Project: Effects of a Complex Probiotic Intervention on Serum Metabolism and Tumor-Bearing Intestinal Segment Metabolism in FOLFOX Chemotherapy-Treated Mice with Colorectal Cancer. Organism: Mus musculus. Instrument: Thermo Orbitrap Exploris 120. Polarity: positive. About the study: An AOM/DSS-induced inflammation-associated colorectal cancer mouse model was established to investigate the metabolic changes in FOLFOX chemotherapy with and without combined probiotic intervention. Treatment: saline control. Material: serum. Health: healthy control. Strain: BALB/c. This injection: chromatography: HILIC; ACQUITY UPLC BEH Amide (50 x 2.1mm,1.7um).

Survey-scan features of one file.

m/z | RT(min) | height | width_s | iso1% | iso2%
263.103 | 1.33 | 5.6e5 | 4 | - | -
780.551 | 1.33 | 1.8e5 | 15 | - | -
498.058 | 1.33 | 1.4e5 | 23 | - | -
1086.087 | 1.33 | 1.4e5 | 11 | - | -
1071.083 | 1.33 | 1.3e5 | 17 | - | -
132.065 | 1.33 | 9.0e4 | 3 | - | -
133.079 | 1.33 | 8.4e4 | 7 | - | -
999.745 | 1.34 | 1.6e5 | 29 | - | -
910.074 | 1.34 | 1.4e5 | 14 | - | -
143.081 | 1.34 | 1.2e5 | 8 | - | -
821.735 | 1.34 | 1.1e5 | 5 | - | -
142.086 | 1.35 | 1.3e5 | 22 | - | -
813.623 | 1.35 | 9.5e4 | 4 | - | -
169.061 | 1.35 | 7.7e4 | 7 | - | -
454.389 | 1.36 | 2.0e5 | 15 | - | -
1070.415 | 1.36 | 1.4e5 | 15 | - | -
244.191 | 1.38 | 1.3e5 | 3 | - | -
730.734 | 1.38 | 1.2e5 | 10 | - | -
394.048 | 1.38 | 1.0e5 | 5 | - | -
449.346 | 1.39 | 4.2e5 | 12 | - | -
450.358 | 1.39 | 1.8e5 | 14 | - | -
205.086 | 1.39 | 1.6e5 | 25 | - | -
908.078 | 1.39 | 1.1e5 | 13 | - | -
208.097 | 1.39 | 1.1e5 | 9 | - | -
995.751 | 1.39 | 8.8e4 | 5 | - | -
158.118 | 1.40 | 2.1e5 | 3 | - | -
978.749 | 1.40 | 1.3e5 | 14 | - | -
1117.080 | 1.40 | 1.0e5 | 7 | - | -
186.066 | 1.40 | 8.7e4 | 5 | - | -
148.060 | 1.40 | 7.6e4 | 8 | - | -
1139.089 | 1.41 | 8.8e4 | 3 | - | -
526.557 | 1.41 | 7.9e4 | 7 | - | -
280.162 | 1.41 | 7.1e4 | 11 | - | -
448.342 | 1.42 | 1.5e6 | 11 | - | -
777.589 | 1.42 | 2.7e5 | 27 | - | -
1000.411 | 1.42 | 1.2e5 | 14 | - | -
1143.081 | 1.42 | 9.2e4 | 5 | - | -
775.574 | 1.43 | 7.7e5 | 13 | - | -
452.373 | 1.43 | 1.9e5 | 11 | - | -
997.747 | 1.43 | 1.7e5 | 23 | - | -
1112.089 | 1.43 | 1.2e5 | 5 | - | -
428.374 | 1.44 | 1.9e6 | 11 | 33 | 7
226.082 | 1.44 | 1.3e6 | 6 | 11 | -
555.555 | 1.44 | 8.9e4 | 4 | - | -
87.044 | 1.45 | 2.6e5 | 3 | - | -
154.168 | 1.45 | 2.2e5 | 3 | - | -
715.565 | 1.45 | 1.2e5 | 6 | - | -
204.086 | 1.45 | 9.9e4 | 9 | - | -
776.578 | 1.46 | 4.3e5 | 12 | - | -
1088.750 | 1.46 | 1.9e5 | 14 | - | -
446.326 | 1.46 | 1.8e5 | 10 | - | -
89.625 | 1.46 | 1.4e5 | 13 | - | -
778.593 | 1.46 | 1.4e5 | 17 | - | -
827.602 | 1.46 | 1.3e5 | 10 | - | -
821.735 | 1.46 | 1.1e5 | 4 | - | -
1090.076 | 1.46 | 9.8e4 | 10 | - | -
304.108 | 1.46 | 9.4e4 | 12 | - | -
90.186 | 1.48 | 7.2e5 | 4 | - | -
838.683 | 1.48 | 1.1e5 | 9 | - | -
1193.595 | 1.48 | 1.0e5 | 7 | - | -
89.290 | 1.48 | 1.0e5 | 10 | - | -
126.055 | 1.48 | 8.8e4 | 5 | - | -
803.606 | 1.49 | 2.5e6 | 13 | 54 | -
90.410 | 1.49 | 1.8e6 | 4 | - | -
831.637 | 1.49 | 5.8e5 | 12 | 48 | -
791.605 | 1.49 | 2.7e5 | 12 | - | -
290.129 | 1.49 | 1.8e5 | 4 | - | -
273.102 | 1.49 | 1.5e5 | 3 | - | -
364.220 | 1.49 | 1.0e5 | 15 | - | -
180.037 | 1.49 | 7.6e4 | 5 | - | -
185.071 | 1.49 | 7.1e4 | 5 | - | -
90.521 | 1.50 | 1.1e6 | 4 | - | -
89.514 | 1.50 | 2.8e5 | 14 | - | -
186.944 | 1.50 | 7.6e4 | 4 | - | -
159.051 | 1.51 | 2.9e6 | 5 | 5 | -
116.045 | 1.51 | 9.0e5 | 5 | - | -
839.700 | 1.51 | 2.8e5 | 13 | 56 | -
176.078 | 1.51 | 2.7e5 | 6 | - | -
830.623 | 1.51 | 1.7e5 | 10 | - | -
909.408 | 1.51 | 1.4e5 | 27 | - | -
1089.414 | 1.51 | 1.2e5 | 9 | - | -
833.652 | 1.52 | 1.1e6 | 16 | 64 | -
414.358 | 1.52 | 2.6e5 | 9 | - | -
203.015 | 1.52 | 2.4e5 | 6 | - | -
277.216 | 1.52 | 2.3e5 | 12 | - | -
801.587 | 1.52 | 1.9e5 | 11 | - | -
841.715 | 1.52 | 1.9e5 | 13 | 47 | -
121.032 | 1.52 | 1.4e5 | 26 | - | -
181.033 | 1.52 | 1.4e5 | 5 | - | -
72.044 | 1.52 | 1.1e5 | 7 | - | -
270.112 | 1.52 | 1.0e5 | 11 | - | -
594.376 | 1.53 | 1.6e5 | 10 | - | -
819.636 | 1.53 | 1.2e5 | 9 | - | -
166.072 | 1.54 | 1.3e6 | 6 | 8 | -
827.701 | 1.54 | 9.0e5 | 11 | 51 | 15
89.738 | 1.54 | 6.8e5 | 11 | - | -
89.849 | 1.54 | 3.4e5 | 11 | - | -
837.676 | 1.54 | 3.3e5 | 13 | - | -
422.326 | 1.54 | 2.7e5 | 9 | 36 | -
829.620 | 1.54 | 2.6e5 | 13 | - | -
997.082 | 1.54 | 1.7e5 | 27 | - | -
492.417 | 1.54 | 1.0e5 | 5 | - | -
825.684 | 1.55 | 4.4e5 | 11 | 58 | -
780.610 | 1.55 | 2.4e5 | 13 | - | -
852.643 | 1.55 | 2.0e5 | 9 | - | -
795.632 | 1.55 | 1.9e5 | 8 | - | -
845.593 | 1.55 | 8.2e4 | 5 | - | -
203.423 | 1.55 | 7.0e4 | 5 | - | -
910.073 | 1.56 | 1.3e5 | 8 | - | -
911.406 | 1.56 | 1.2e5 | 5 | - | -
90.521 | 1.57 | 1.8e6 | 8 | - | -
835.666 | 1.57 | 1.6e6 | 12 | 58 | -
802.686 | 1.57 | 9.1e5 | 10 | 22 | -
793.621 | 1.57 | 6.2e5 | 10 | 50 | -
271.092 | 1.57 | 5.0e5 | 6 | - | -
90.633 | 1.57 | 4.4e5 | 9 | - | -
821.652 | 1.57 | 2.9e5 | 10 | 47 | -
90.066 | 1.57 | 2.8e5 | 5 | - | -
1086.089 | 1.57 | 1.7e5 | 8 | - | -
792.610 | 1.57 | 1.6e5 | 11 | - | -
580.360 | 1.57 | 1.2e5 | 7 | - | -
850.626 | 1.57 | 9.8e4 | 7 | - | -
145.076 | 1.57 | 8.3e4 | 7 | - | -
90.186 | 1.59 | 1.9e6 | 10 | - | -
398.326 | 1.59 | 1.4e6 | 9 | 24 | -
133.072 | 1.59 | 1.3e6 | 5 | - | -
90.297 | 1.59 | 9.6e5 | 10 | - | -
88.964 | 1.59 | 2.4e5 | 9 | - | -
812.572 | 1.59 | 1.4e5 | 7 | - | -
286.044 | 1.59 | 1.2e5 | 9 | - | -
139.050 | 1.59 | 1.1e5 | 7 | - | -
283.175 | 1.59 | 9.0e4 | 6 | - | -
147.055 | 1.59 | 7.0e4 | 7 | - | -
88.853 | 1.60 | 4.9e5 | 9 | - | -
155.054 | 1.60 | 3.5e5 | 5 | - | -
89.962 | 1.60 | 2.3e5 | 9 | - | -
386.326 | 1.60 | 1.6e5 | 7 | - | -
797.653 | 1.61 | 1.6e6 | 12 | 56 | -
394.295 | 1.61 | 3.6e5 | 11 | 34 | -
464.386 | 1.61 | 2.3e5 | 9 | - | -
87.519 | 1.61 | 1.2e5 | 7 | - | -
471.557 | 1.61 | 1.1e5 | 5 | - | -
868.080 | 1.61 | 9.8e4 | 7 | - | -
111.092 | 1.61 | 8.6e4 | 9 | - | -
781.621 | 1.62 | 1.4e6 | 11 | 52 | -
87.295 | 1.62 | 6.1e5 | 12 | - | -
789.675 | 1.62 | 4.7e5 | 11 | 19 | -
87.407 | 1.62 | 3.0e5 | 12 | - | -
849.625 | 1.62 | 2.0e5 | 8 | - | -
158.081 | 1.62 | 8.7e4 | 3 | - | -
1109.594 | 1.62 | 7.8e4 | 4 | - | -
114.055 | 1.63 | 1.7e5 | 15 | - | -
421.549 | 1.63 | 1.0e5 | 4 | - | -
767.605 | 1.63 | 9.3e4 | 4 | - | -
711.570 | 1.63 | 9.0e4 | 8 | - | -
78.175 | 1.64 | 9.6e5 | 3 | - | -
130.065 | 1.64 | 6.5e5 | 5 | - | -
396.311 | 1.64 | 5.0e5 | 7 | 29 | -
819.738 | 1.64 | 1.5e5 | 17 | - | -
601.276 | 1.64 | 1.1e5 | 5 | - | -
1071.082 | 1.64 | 1.1e5 | 5 | - | -
78.287 | 1.65 | 7.3e5 | 3 | - | -
81.290 | 1.66 | 9.7e5 | 3 | - | -
130.050 | 1.66 | 2.7e5 | 18 | - | -
144.065 | 1.66 | 2.5e5 | 15 | - | -
88.112 | 1.66 | 1.3e5 | 16 | - | -
1038.078 | 1.66 | 1.1e5 | 7 | - | -
144.102 | 1.67 | 9.3e4 | 11 | - | -
208.097 | 1.68 | 1.5e6 | 2 | - | -
116.070 | 1.68 | 4.3e5 | 26 | - | -
166.086 | 1.68 | 3.8e5 | 2 | - | -
128.070 | 1.68 | 3.5e5 | 15 | - | -
151.061 | 1.68 | 2.4e5 | 16 | - | -
79.230 | 1.70 | 1.9e6 | 8 | - | -
118.032 | 1.70 | 1.5e6 | 19 | - | -
713.036 | 1.70 | 7.7e5 | 3 | - | -
112.050 | 1.70 | 7.5e5 | 5 | - | -
85.076 | 1.70 | 5.1e5 | 5 | - | -
84.081 | 1.70 | 4.2e5 | 38 | - | -
104.070 | 1.70 | 3.1e5 | 24 | - | -
76.618 | 1.71 | 2.6e6 | 3 | - | -
773.652 | 1.71 | 1.8e6 | 4 | 51 | -
771.638 | 1.71 | 1.7e6 | 9 | 39 | -
298.114 | 1.71 | 1.4e6 | 5 | - | -
81.177 | 1.71 | 1.3e6 | 4 | - | -
115.086 | 1.71 | 1.1e6 | 5 | - | -
835.664 | 1.71 | 1.1e6 | 5 | - | -
851.637 | 1.71 | 1.0e6 | 3 | - | -
739.574 | 1.71 | 9.0e5 | 3 | - | -
783.570 | 1.71 | 8.4e5 | 11 | - | -
803.662 | 1.71 | 7.6e5 | 11 | - | -
779.603 | 1.71 | 6.7e5 | 3 | - | -
902.572 | 1.71 | 6.6e5 | 4 | - | -
84.181 | 1.71 | 6.1e5 | 3 | - | -
436.354 | 1.71 | 5.8e5 | 3 | - | -
566.419 | 1.71 | 5.6e5 | 5 | - | -
84.405 | 1.71 | 4.5e5 | 3 | - | -
812.624 | 1.71 | 4.1e5 | 3 | - | -
769.615 | 1.71 | 4.0e5 | 3 | - | -
82.847 | 1.71 | 2.8e5 | 2 | - | -
84.292 | 1.71 | 2.7e5 | 3 | - | -
158.060 | 1.71 | 2.4e5 | 5 | - | -
156.984 | 1.71 | 2.3e5 | 2 | - | -
170.071 | 1.71 | 1.9e5 | 4 | - | -
81.401 | 1.72 | 2.7e6 | 4 | - | -
769.561 | 1.72 | 2.6e6 | 3 | 38 | -
536.406 | 1.72 | 1.9e6 | 4 | 28 | -
714.563 | 1.72 | 1.5e6 | 5 | - | -
751.575 | 1.72 | 1.3e6 | 3 | 46 | -
80.618 | 1.72 | 1.1e6 | 5 | - | -
79.733 | 1.72 | 1.1e6 | 5 | - | -
281.150 | 1.72 | 8.7e5 | 3 | - | -
82.393 | 1.72 | 8.0e5 | 3 | - | -
761.522 | 1.72 | 7.4e5 | 6 | - | -
166.072 | 1.72 | 7.1e5 | 5 | - | -
728.520 | 1.72 | 6.3e5 | 7 | - | -
81.513 | 1.72 | 5.3e5 | 4 | - | -
807.570 | 1.72 | 5.1e5 | 3 | - | -
79.844 | 1.72 | 4.8e5 | 4 | - | -
82.504 | 1.72 | 3.8e5 | 5 | - | -
132.102 | 1.72 | 3.4e5 | 9 | - | -
80.842 | 1.72 | 2.6e5 | 3 | - | -
368.279 | 1.73 | 2.4e6 | 4 | 27 | -
724.547 | 1.73 | 1.7e6 | 7 | - | -
777.494 | 1.73 | 1.1e6 | 4 | 37 | 41
126.066 | 1.73 | 1.0e6 | 6 | - | -
1084.824 | 1.73 | 8.8e5 | 3 | 94 | -
242.113 | 1.73 | 5.8e5 | 3 | - | -
1083.824 | 1.73 | 5.2e5 | 3 | - | -
100.039 | 1.73 | 4.1e5 | 17 | - | -
97.076 | 1.73 | 3.6e5 | 9 | - | -
722.546 | 1.74 | 2.7e6 | 5 | 72 | -
739.513 | 1.74 | 2.4e6 | 6 | 55 | -
1065.850 | 1.74 | 1.7e6 | 5 | 115 | -
174.102 | 1.74 | 1.4e6 | 6 | - | -
788.614 | 1.74 | 1.1e6 | 8 | - | -
781.550 | 1.74 | 8.0e5 | 5 | - | -
796.468 | 1.74 | 5.8e5 | 3 | - | -
732.034 | 1.74 | 4.9e5 | 3 | - | -
797.468 | 1.74 | 4.9e5 | 5 | - | -
808.583 | 1.74 | 4.5e5 | 5 | - | -
611.184 | 1.74 | 3.6e5 | 8 | - | -
785.588 | 1.74 | 3.5e5 | 9 | - | -
172.087 | 1.74 | 2.8e5 | 8 | - | -
572.372 | 1.75 | 1.9e6 | 6 | - | -
571.357 | 1.75 | 1.6e6 | 5 | - | -
78.510 | 1.75 | 1.0e6 | 6 | - | -
1073.834 | 1.75 | 9.4e5 | 3 | 99 | -
155.174 | 1.75 | 8.9e5 | 3 | - | -
371.264 | 1.75 | 8.9e5 | 7 | - | -
175.896 | 1.75 | 8.4e5 | 7 | - | -
1076.840 | 1.75 | 7.3e5 | 4 | 115 | -
176.018 | 1.75 | 7.3e5 | 5 | - | -
811.604 | 1.75 | 6.7e5 | 6 | - | -
704.045 | 1.75 | 6.5e5 | 5 | - | -
76.841 | 1.75 | 5.3e5 | 7 | - | -
383.789 | 1.75 | 4.8e5 | 3 | - | -
149.023 | 1.75 | 4.6e5 | 13 | - | -
176.146 | 1.75 | 3.8e5 | 6 | - | -
182.048 | 1.76 | 1.6e6 | 3 | - | -
606.296 | 1.76 | 1.6e6 | 7 | 36 | -
687.542 | 1.76 | 1.3e6 | 7 | 39 | -
636.496 | 1.76 | 9.6e5 | 7 | 31 | -
302.215 | 1.76 | 7.8e5 | 5 | - | -
108.055 | 1.76 | 7.5e5 | 12 | - | -
699.540 | 1.76 | 7.4e5 | 6 | - | -
721.541 | 1.76 | 6.8e5 | 6 | - | -
684.203 | 1.76 | 4.8e5 | 70 | - | -
80.729 | 1.76 | 4.0e5 | 5 | - | -
554.409 | 1.76 | 3.9e5 | 4 | - | -
175.985 | 1.76 | 3.9e5 | 7 | - | -
174.128 | 1.76 | 3.4e5 | 7 | - | -
76.730 | 1.77 | 2.8e6 | 7 | - | -
506.360 | 1.77 | 2.4e6 | 7 | 36 | -
727.516 | 1.77 | 2.1e6 | 7 | - | -
987.234 | 1.77 | 6.4e5 | 3 | - | -
633.447 | 1.77 | 5.2e5 | 3 | - | -
801.540 | 1.77 | 4.8e5 | 4 | - | -
170.079 | 1.77 | 3.2e5 | 9 | - | -
124.024 | 1.77 | 3.1e5 | 4 | - | -
711.542 | 1.78 | 2.5e6 | 7 | 36 | 30
86.096 | 1.78 | 9.9e5 | 5 | - | -
1135.668 | 1.78 | 8.8e5 | 4 | 60 | -
70.065 | 1.78 | 6.9e5 | 11 | - | -
410.290 | 1.78 | 4.0e5 | 5 | - | -
391.777 | 1.78 | 3.4e5 | 5 | - | -
140.118 | 1.78 | 2.6e5 | 10 | - | -
84.044 | 1.78 | 2.4e5 | 4 | - | -
118.086 | 1.78 | 2.3e5 | 9 | - | -
344.279 | 1.80 | 2.5e6 | 5 | - | -
75.061 | 1.80 | 1.7e6 | 6 | - | -
300.199 | 1.80 | 1.6e6 | 5 | 21 | -
622.479 | 1.80 | 1.2e6 | 7 | 52 | -
634.481 | 1.80 | 1.1e6 | 7 | - | -
342.264 | 1.80 | 1.0e6 | 5 | - | -
590.381 | 1.80 | 6.7e5 | 5 | - | -
75.172 | 1.80 | 6.5e5 | 5 | - | -
697.524 | 1.80 | 6.5e5 | 7 | - | -
713.497 | 1.80 | 5.4e5 | 4 | - | -
131.093 | 1.80 | 4.9e5 | 3 | - | -
494.361 | 1.81 | 2.7e6 | 5 | 28 | -
673.526 | 1.81 | 1.6e6 | 5 | 44 | -
1131.825 | 1.81 | 1.5e6 | 4 | 56 | -
247.107 | 1.81 | 1.3e6 | 3 | - | -
525.426 | 1.81 | 1.3e6 | 4 | - | -
661.527 | 1.81 | 1.2e6 | 6 | 39 | -
827.662 | 1.81 | 1.2e6 | 9 | - | -
630.446 | 1.81 | 8.5e5 | 4 | - | -
118.634 | 1.81 | 7.1e5 | 3 | - | -
632.464 | 1.81 | 6.5e5 | 4 | - | -
584.309 | 1.81 | 6.2e5 | 3 | - | -
646.419 | 1.81 | 5.8e5 | 5 | - | -
118.746 | 1.81 | 4.5e5 | 3 | - | -
113.071 | 1.81 | 4.3e5 | 11 | - | -
116.527 | 1.81 | 3.9e5 | 4 | - | -
218.092 | 1.81 | 3.4e5 | 10 | - | -
1003.710 | 1.82 | 1.2e6 | 4 | 72 | -
525.414 | 1.82 | 1.1e6 | 4 | - | -
125.071 | 1.82 | 7.8e5 | 6 | - | -
592.434 | 1.82 | 7.3e5 | 4 | - | -
116.191 | 1.82 | 6.9e5 | 3 | - | -
128.082 | 1.82 | 5.7e5 | 13 | - | -
622.338 | 1.82 | 4.8e5 | 4 | - | -
548.310 | 1.82 | 4.5e5 | 3 | - | -
140.002 | 1.83 | 2.2e6 | 11 | - | -
115.968 | 1.83 | 1.9e6 | 3 | 19 | -
1103.796 | 1.83 | 1.4e6 | 4 | 58 | -
1127.798 | 1.83 | 1.1e6 | 3 | 74 | 98
1032.705 | 1.83 | 9.8e5 | 3 | - | -
532.336 | 1.83 | 8.0e5 | 4 | - | -
1001.690 | 1.83 | 7.4e5 | 3 | - | -
647.511 | 1.83 | 7.0e5 | 4 | - | -
174.149 | 1.83 | 6.6e5 | 5 | - | -
989.694 | 1.83 | 6.4e5 | 3 | - | -
85.076 | 1.83 | 4.4e5 | 5 | - | -
1123.767 | 1.83 | 4.0e5 | 3 | - | -
537.375 | 1.83 | 3.6e5 | 5 | - | -
829.678 | 1.84 | 2.3e6 | 7 | 54 | -
199.001 | 1.84 | 1.8e6 | 11 | - | -
999.679 | 1.84 | 1.6e6 | 3 | - | -
604.432 | 1.84 | 1.1e6 | 5 | - | -
165.051 | 1.84 | 1.0e6 | 11 | - | -
130.086 | 1.84 | 8.3e5 | 4 | - | -
602.416 | 1.84 | 7.7e5 | 4 | - | -
541.329 | 1.84 | 6.8e5 | 3 | - | -
199.999 | 1.84 | 6.6e5 | 10 | - | -
786.980 | 1.84 | 6.4e5 | 3 | - | -
788.996 | 1.84 | 6.3e5 | 3 | - | -
219.076 | 1.84 | 5.6e5 | 5 | - | -
142.035 | 1.84 | 4.2e5 | 9 | - | -
122.081 | 1.84 | 4.2e5 | 11 | - | -
158.972 | 1.84 | 4.0e5 | 5 | - | -
521.394 | 1.85 | 2.2e6 | 5 | - | -
975.679 | 1.85 | 1.6e6 | 3 | 46 | -
1099.766 | 1.85 | 1.4e6 | 3 | 61 | 70
985.659 | 1.85 | 1.3e6 | 4 | 62 | -
961.659 | 1.85 | 1.3e6 | 3 | - | -
596.372 | 1.85 | 1.3e6 | 4 | - | -
578.393 | 1.85 | 8.5e5 | 3 | - | -
539.313 | 1.85 | 7.4e5 | 4 | - | -
618.308 | 1.85 | 6.1e5 | 4 | - | -
1007.697 | 1.85 | 5.8e5 | 4 | - | -
226.159 | 1.85 | 4.3e5 | 74 | - | -
157.974 | 1.85 | 4.0e5 | 9 | - | -
1037.656 | 1.86 | 2.7e6 | 4 | 76 | -
110.186 | 1.86 | 2.5e6 | 3 | - | -
1013.653 | 1.86 | 2.5e6 | 3 | 73 | -
112.964 | 1.86 | 2.4e6 | 3 | - | -
497.390 | 1.86 | 2.2e6 | 4 | - | -
1021.630 | 1.86 | 1.8e6 | 4 | 69 | 50
521.301 | 1.86 | 1.4e6 | 4 | - | -
600.399 | 1.86 | 1.4e6 | 4 | - | -
594.486 | 1.86 | 1.3e6 | 4 | - | -
110.298 | 1.86 | 1.2e6 | 3 | - | -
184.077 | 1.86 | 1.2e6 | 5 | - | -
158.012 | 1.86 | 1.1e6 | 10 | - | -
228.098 | 1.86 | 1.0e6 | 3 | - | -
598.388 | 1.86 | 9.5e5 | 3 | - | -
509.344 | 1.86 | 8.9e5 | 3 | - | -
747.600 | 1.86 | 8.5e5 | 4 | - | -
124.086 | 1.86 | 8.2e5 | 4 | - | -
1078.689 | 1.86 | 6.7e5 | 5 | - | -
127.031 | 1.86 | 6.1e5 | 3 | - | -
594.309 | 1.86 | 6.0e5 | 3 | - | -
200.996 | 1.86 | 5.6e5 | 11 | - | -
997.625 | 1.87 | 2.0e6 | 3 | 58 | -
497.295 | 1.87 | 1.9e6 | 3 | - | -
745.586 | 1.87 | 1.5e6 | 4 | 64 | -
181.028 | 1.87 | 1.4e6 | 8 | - | -
574.385 | 1.87 | 1.4e6 | 4 | - | -
1050.661 | 1.87 | 1.0e6 | 5 | - | -
1045.630 | 1.87 | 1.0e6 | 3 | - | -
110.409 | 1.87 | 3.8e5 | 3 | - | -
130.065 | 1.87 | 3.5e5 | 3 | - | -
1105.720 | 1.88 | 2.8e6 | 3 | 87 | -
115.520 | 1.88 | 2.5e6 | 5 | - | -
118.186 | 1.88 | 2.4e6 | 3 | - | -
592.471 | 1.88 | 2.3e6 | 3 | - | -
566.455 | 1.88 | 2.1e6 | 5 | - | -
1119.733 | 1.88 | 1.8e6 | 3 | - | -
